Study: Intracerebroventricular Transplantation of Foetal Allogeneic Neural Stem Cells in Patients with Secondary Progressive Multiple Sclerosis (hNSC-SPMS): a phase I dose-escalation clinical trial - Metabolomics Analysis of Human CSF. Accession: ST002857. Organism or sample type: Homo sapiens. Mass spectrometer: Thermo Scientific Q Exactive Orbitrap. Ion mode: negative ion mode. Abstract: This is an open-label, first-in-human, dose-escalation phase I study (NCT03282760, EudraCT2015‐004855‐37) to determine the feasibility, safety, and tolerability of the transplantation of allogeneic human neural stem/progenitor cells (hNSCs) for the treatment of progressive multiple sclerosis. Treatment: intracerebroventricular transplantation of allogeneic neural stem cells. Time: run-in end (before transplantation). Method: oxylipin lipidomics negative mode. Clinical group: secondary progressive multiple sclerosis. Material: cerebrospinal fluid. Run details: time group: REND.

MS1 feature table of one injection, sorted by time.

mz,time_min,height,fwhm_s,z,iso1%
255.233,3.73,2.1e5,23,1,16
558.119,3.73,1.7e5,3,1,35
503.229,3.73,1.5e5,2,1,33
241.002,3.73,1.5e5,2,-,-
282.995,3.73,1.3e5,2,-,-
301.006,3.73,1.1e5,3,-,-
421.084,3.73,8.4e4,2,1,32
259.013,3.73,8.4e4,2,-,-
345.228,3.73,7.6e4,2,-,-
323.221,3.73,6.2e4,2,-,-
284.974,3.73,5.3e4,2,-,-
669.438,3.73,4.9e4,2,1,62
658.135,3.73,4.5e4,2,-,-
302.022,3.73,4.3e4,2,-,-
517.244,3.73,4.0e4,2,-,-
241.217,3.73,3.7e4,3,-,-
318.037,3.73,2.7e4,7,-,-
559.088,3.73,2.5e4,3,-,-
315.022,3.73,2.5e4,3,-,-
283.995,3.73,2.4e4,3,-,-
507.030,3.73,2.3e4,2,-,-
173.030,3.73,2.3e4,23,-,-
375.025,3.73,2.9e5,2,1,31
357.014,3.73,2.7e5,2,1,27
315.058,3.73,1.8e5,3,-,-
227.165,3.73,9.6e4,12,-,-
243.018,3.73,6.7e4,2,-,-
573.365,3.73,5.2e4,3,1,37
208.976,3.73,5.0e4,2,-,-
229.001,3.73,2.4e4,2,-,-
411.001,3.73,2.4e4,1,-,-
548.091,3.73,2.3e4,3,-,-
236.105,3.74,2.5e5,2,1,12
221.154,3.74,1.5e5,3,1,19
351.035,3.74,1.2e5,4,1,21
361.164,3.74,1.1e5,2,-,-
405.090,3.74,6.1e4,3,-,-
283.264,3.74,5.6e4,6,-,-
309.084,3.74,5.0e4,4,-,-
159.978,3.74,4.5e4,51,-,-
361.063,3.74,4.4e4,2,-,-
220.147,3.74,4.0e4,2,-,-
311.063,3.74,3.9e4,2,-,-
626.108,3.74,3.5e4,3,-,-
127.039,3.74,2.7e4,7,-,-
552.149,3.74,2.3e4,21,-,-
431.265,3.75,3.8e4,1,-,-
116.920,3.75,3.8e4,34,-,-
431.229,3.75,2.7e4,3,-,-
705.329,3.76,2.9e5,2,1,42
695.301,3.76,3.8e4,2,-,-
465.250,3.76,2.4e4,2,-,-
223.375,3.77,9.3e4,4,-,-
237.044,3.77,6.2e4,6,-,-
279.158,3.77,4.9e4,2,-,-
331.249,3.77,2.4e4,4,-,-
257.176,3.77,2.0e5,3,1,14
445.296,3.77,6.3e4,2,1,30
253.075,3.77,5.4e4,3,-,-
238.672,3.77,3.8e4,5,-,-
438.214,3.77,2.4e4,1,-,-
393.229,3.78,1.5e5,2,1,23
315.181,3.78,3.2e4,7,-,-
237.116,3.78,4.2e4,2,-,-
204.940,3.78,3.1e4,6,-,-
464.237,3.79,5.3e4,6,-,-
223.379,3.79,3.5e4,3,-,-
253.144,3.79,2.1e4,20,-,-
453.205,3.79,2.1e4,26,-,-
431.220,3.80,1.9e5,2,1,26
343.213,3.80,1.1e5,2,1,19
495.260,3.80,5.7e4,2,-,-
485.276,3.80,2.5e4,2,-,-
365.195,3.80,2.4e4,2,-,-
327.164,3.80,3.7e4,2,-,-
341.234,3.80,3.2e4,5,-,-
211.061,3.81,4.1e4,2,-,-
391.286,3.81,3.2e4,2,-,-
285.134,3.82,1.6e5,2,1,13
431.265,3.82,3.4e4,2,-,-
439.153,3.82,3.3e4,19,-,-
315.137,3.82,3.1e4,2,-,-
411.239,3.82,3.4e4,2,-,-
375.025,3.83,3.0e5,3,1,27
223.376,3.83,8.1e4,2,-,-
431.033,3.84,2.6e5,2,1,35
243.197,3.84,1.1e5,3,-,-
425.054,3.84,8.1e4,2,-,-
390.077,3.84,7.9e4,3,-,-
285.568,3.84,7.9e4,1,-,-
239.446,3.84,5.9e4,3,-,-
387.988,3.84,5.6e4,2,-,-
449.044,3.84,5.2e4,3,1,38
427.050,3.84,4.9e4,1,-,-
365.035,3.84,4.9e4,1,-,-
222.684,3.84,4.4e4,4,-,-
378.951,3.84,3.7e4,3,-,-
238.676,3.84,3.2e4,8,-,-
157.122,3.84,2.5e4,6,-,-
761.355,3.84,2.3e4,9,-,-
